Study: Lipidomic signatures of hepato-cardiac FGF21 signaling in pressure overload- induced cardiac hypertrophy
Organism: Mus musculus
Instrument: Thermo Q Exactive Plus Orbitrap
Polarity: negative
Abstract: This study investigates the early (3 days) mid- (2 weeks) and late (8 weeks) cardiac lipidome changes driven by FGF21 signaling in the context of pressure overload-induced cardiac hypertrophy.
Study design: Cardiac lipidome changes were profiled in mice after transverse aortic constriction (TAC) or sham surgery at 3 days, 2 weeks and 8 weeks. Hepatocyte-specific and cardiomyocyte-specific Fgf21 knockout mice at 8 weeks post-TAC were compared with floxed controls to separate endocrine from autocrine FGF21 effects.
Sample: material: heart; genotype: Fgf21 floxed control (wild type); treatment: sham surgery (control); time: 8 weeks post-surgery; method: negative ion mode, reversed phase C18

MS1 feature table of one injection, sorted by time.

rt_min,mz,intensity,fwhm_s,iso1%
7.34,413.0257,7.0e4,82,-
7.34,445.0320,5.9e4,9,-
7.35,212.8486,3.3e5,17,-
7.35,888.4500,2.6e5,10,77
7.35,158.8918,2.5e5,5,-
7.35,840.4494,2.3e5,9,-
7.35,179.8590,2.3e5,17,-
7.35,368.9995,7.1e4,10,-
7.35,593.0252,5.9e4,10,-
7.37,746.6147,3.4e5,12,-
7.37,240.8248,3.1e5,11,-
7.37,182.8605,2.6e5,23,-
7.37,870.4602,2.3e5,8,53
7.37,206.8499,2.2e5,15,-
7.37,182.8555,1.9e5,23,-
7.37,214.8457,1.2e5,18,-
7.37,150.8882,8.8e4,40,-
7.37,230.9880,6.1e4,18,-
7.37,302.8653,6.0e4,17,-
7.38,840.5170,2.5e5,8,-
7.38,920.4605,2.5e5,10,-
7.38,201.8790,9.5e4,20,-
7.38,212.8449,7.3e4,24,-
7.38,701.5844,7.1e4,13,-
7.38,559.0217,6.7e4,27,-
7.38,253.1193,6.0e4,25,-
7.38,511.0397,5.9e4,30,-
7.40,180.8548,1.3e5,24,-
7.40,267.0063,6.9e4,24,-
7.40,245.0041,6.7e4,33,-
7.40,649.0327,5.9e4,14,-
7.40,734.5141,5.9e4,9,-
7.41,816.5571,6.9e4,6,-
7.41,251.1400,6.4e4,28,-
7.42,776.5416,1.3e5,4,-
7.42,179.8559,1.2e5,24,-
7.42,841.5205,1.0e5,10,-
7.42,911.4297,6.7e4,8,-
7.43,836.5467,3.1e5,13,51
7.43,158.8918,2.6e5,4,-
7.43,311.1637,1.4e5,53,-
7.43,325.1807,1.2e5,47,-
7.43,204.8781,1.0e5,23,-
7.43,205.8770,1.0e5,22,-
7.43,209.8798,7.9e4,19,-
7.43,762.5664,7.2e4,21,-
7.43,639.0658,6.5e4,11,-
7.45,207.8777,1.5e5,22,-
7.45,778.5388,7.8e4,8,-
7.45,156.0654,6.6e4,18,-
7.46,248.8257,2.9e5,16,-
7.46,245.8243,2.6e5,15,-
7.46,242.8233,2.6e5,21,-
7.46,334.8556,2.3e5,19,-
7.46,335.8567,1.4e5,17,-
7.46,160.9726,7.8e4,70,-
7.46,182.9864,6.1e4,28,-
7.47,336.8563,3.5e5,22,-
7.47,258.9008,2.2e5,17,-
7.47,330.8575,1.9e5,24,-
7.47,839.6193,1.5e5,27,57
7.47,198.8635,1.5e5,19,-
7.47,304.8661,8.0e4,18,-
7.48,338.8580,1.4e5,18,-
7.48,219.1133,1.1e5,23,-
7.48,154.9913,7.4e4,30,-
7.48,183.8551,5.8e4,9,-
7.48,220.9837,5.8e4,26,-
7.50,804.5563,1.4e5,8,57
7.50,243.9057,1.2e5,13,-
7.50,405.0174,9.3e4,31,-
7.50,291.0073,8.7e4,31,-
7.50,159.0551,6.6e4,32,-
7.50,767.5330,6.5e4,17,-
7.51,201.8581,2.7e5,22,-
7.51,333.8566,2.5e5,21,-
7.51,332.8559,1.5e5,17,-
7.51,826.5616,1.4e5,18,-
7.51,216.8532,1.2e5,14,-
7.51,1207.7694,1.1e5,7,68
7.51,848.4551,7.8e4,8,-
7.51,387.0269,7.6e4,24,-
7.51,243.9529,7.2e4,10,-
7.53,199.8502,3.1e5,13,-
7.53,752.5246,1.1e5,8,43
7.53,198.9034,1.0e5,10,-
7.53,897.4600,8.2e4,7,-
7.53,161.8882,7.4e4,28,-
7.53,166.0861,7.4e4,30,-
7.53,814.5525,7.2e4,14,-
7.53,864.4505,7.1e4,14,-
7.53,217.8777,7.0e4,8,-
7.53,337.0297,6.7e4,25,-
7.53,579.0279,5.9e4,15,-
7.54,180.9884,7.0e4,31,-
7.54,215.8453,6.2e4,11,-
7.56,244.8970,2.2e5,11,-
7.56,913.4543,9.4e4,13,-
7.56,341.0042,8.1e4,27,-
7.57,172.0967,3.8e5,70,-
7.57,761.5347,3.7e5,10,46
7.57,245.8947,1.8e5,9,-
7.57,794.5722,6.2e4,8,-
7.57,202.8564,6.0e4,22,-
7.57,240.9112,5.9e4,17,-
7.58,227.9066,7.3e4,10,-
7.58,235.1449,6.6e4,15,-
7.58,429.0369,5.9e4,20,-
7.60,767.5447,1.0e5,7,-
7.60,183.9162,8.4e4,10,-
7.60,359.8464,8.4e4,8,-
7.60,293.1795,6.2e4,23,-
7.61,212.9102,9.6e4,12,-
7.62,342.8557,9.7e4,13,-
7.62,212.9973,7.2e4,23,-
7.62,397.0309,6.7e4,20,-
7.62,162.9976,6.7e4,22,-
7.62,601.0308,6.7e4,16,-
7.64,801.5496,9.6e4,10,-
7.64,341.8578,5.8e4,13,-
7.67,192.9884,8.8e4,21,-
7.67,479.0339,8.0e4,21,-
7.67,265.0106,6.4e4,19,-
7.68,403.0214,9.1e4,17,-
7.68,415.0215,8.0e4,51,-
7.68,333.0184,7.6e4,16,-
7.68,339.0087,7.4e4,22,-
7.68,209.0033,6.5e4,11,-
7.68,419.0329,6.5e4,15,-
7.68,467.0340,6.3e4,4,-
7.68,353.0247,6.0e4,25,-
7.69,529.0307,8.1e4,29,-
7.69,234.9997,6.9e4,34,-
7.69,447.0278,6.7e4,27,-
7.69,204.9886,5.9e4,19,-
7.70,1027.5227,2.8e5,18,-
7.70,842.5918,9.4e4,6,-
7.70,186.9977,9.3e4,60,-
7.70,373.0110,8.8e4,27,-
7.70,365.0248,7.3e4,25,-
7.70,371.0152,7.0e4,26,-
7.70,363.0093,6.3e4,25,-
7.71,200.9391,3.0e5,49,-
7.71,203.9401,2.8e5,55,-
7.71,160.8850,2.7e5,51,-
7.71,218.8772,1.5e5,57,-
7.71,176.8864,1.3e5,26,-
7.71,864.6129,1.2e5,5,48
7.71,913.5811,1.1e5,6,-
7.71,154.9728,1.1e5,13,-
7.71,170.9863,1.1e5,48,-
7.71,515.0152,8.4e4,8,-
7.71,232.9295,6.9e4,11,-
7.71,625.0500,6.9e4,26,-
7.71,180.8893,6.4e4,53,-
7.71,196.8780,6.3e4,18,-
7.71,178.9766,6.2e4,40,-
7.73,155.8857,3.3e5,57,-
7.73,993.5735,2.3e5,13,61
7.73,180.9722,1.5e5,10,-
7.73,184.0966,7.0e4,12,-
7.73,547.0215,6.4e4,29,-
7.73,289.0116,6.3e4,30,-
7.75,192.8894,3.8e5,53,-
7.75,157.8839,2.8e5,19,-
7.75,1028.5239,2.0e5,18,41
7.75,946.5802,1.3e5,19,-
7.75,206.9718,1.1e5,17,-
7.75,383.0155,1.1e5,29,-
7.75,192.9278,6.2e4,14,-
7.76,186.8870,3.7e5,31,-
7.76,163.8864,3.1e5,20,-
7.76,220.8768,3.0e5,29,-
7.76,820.5548,1.3e5,6,-
7.76,870.4469,1.1e5,6,-
7.76,177.8877,8.1e4,17,-
7.77,219.8779,3.0e5,26,-
7.77,224.8795,2.2e5,11,-
7.77,323.0137,1.0e5,50,-
7.77,802.5400,9.6e4,13,-
7.77,233.0038,9.6e4,43,-
7.77,539.0348,6.8e4,20,-
7.77,235.9304,6.5e4,52,-
7.79,178.8872,1.6e5,49,-
7.79,715.5765,1.2e5,10,-
7.79,369.0356,1.1e5,8,-
7.79,816.5556,1.0e5,10,-
7.79,283.2642,9.8e4,10,-
7.79,465.0179,9.7e4,51,-
7.79,163.8880,8.3e4,12,-
7.79,308.9978,8.1e4,13,-
7.79,583.0397,7.7e4,16,-
7.79,947.5818,7.0e4,18,-
7.79,411.0095,7.0e4,7,-
7.81,822.4395,3.7e5,6,44
7.81,992.5694,2.7e5,16,-
7.81,1026.5232,2.7e5,8,-
7.81,216.8789,2.6e5,30,-
7.81,243.0770,1.8e5,8,-
7.81,221.8781,1.7e5,23,-
